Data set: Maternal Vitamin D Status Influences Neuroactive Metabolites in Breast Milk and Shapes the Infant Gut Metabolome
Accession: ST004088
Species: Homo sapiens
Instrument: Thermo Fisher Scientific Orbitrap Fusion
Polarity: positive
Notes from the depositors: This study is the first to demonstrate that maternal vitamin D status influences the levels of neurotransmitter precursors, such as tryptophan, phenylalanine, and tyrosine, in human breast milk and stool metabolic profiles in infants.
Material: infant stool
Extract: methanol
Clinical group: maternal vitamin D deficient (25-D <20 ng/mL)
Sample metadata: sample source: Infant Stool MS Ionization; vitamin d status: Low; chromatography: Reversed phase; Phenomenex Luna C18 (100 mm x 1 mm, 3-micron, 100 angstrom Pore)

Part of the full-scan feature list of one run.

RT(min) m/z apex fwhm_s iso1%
1.43 426.900 7.5e4 10 -
1.43 398.905 6.7e4 12 36
1.43 244.998 6.7e4 11 -
1.43 151.038 5.3e4 5 -
1.43 455.267 5.1e4 11 -
1.43 284.925 4.3e4 11 -
1.43 280.993 4.3e4 11 -
1.43 287.959 4.1e4 12 -
1.43 428.898 3.8e4 8 -
1.43 272.644 3.6e4 17 -
1.43 325.952 3.6e4 8 -
1.43 120.033 3.6e4 15 -
1.43 390.424 3.5e4 7 -
1.43 221.150 3.5e4 18 -
1.43 110.011 3.2e4 8 -
1.43 213.608 3.1e4 19 -
1.43 243.033 3.0e4 8 -
1.43 376.528 2.8e4 7 -
1.44 214.918 1.8e5 12 -
1.44 254.559 1.1e5 9 -
1.44 309.974 8.2e4 13 -
1.44 268.948 6.4e4 11 -
1.44 427.901 4.1e4 10 -
1.44 153.006 3.7e4 12 -
1.44 353.525 3.3e4 8 -
1.44 204.027 3.1e4 8 -
1.44 270.945 3.0e4 11 -
1.44 152.010 2.8e4 14 -
1.45 263.137 5.2e4 20 -
1.45 243.959 3.3e4 12 -
1.46 234.961 1.4e5 12 14
1.46 330.931 7.9e4 14 -
1.46 328.898 6.6e4 11 -
1.46 442.878 6.3e4 11 31
1.46 319.538 5.8e4 10 59
1.46 243.051 4.8e4 10 -
1.46 228.561 4.4e4 9 -
1.46 355.944 4.1e4 13 -
1.46 231.050 3.7e4 9 -
1.46 320.537 3.1e4 5 -
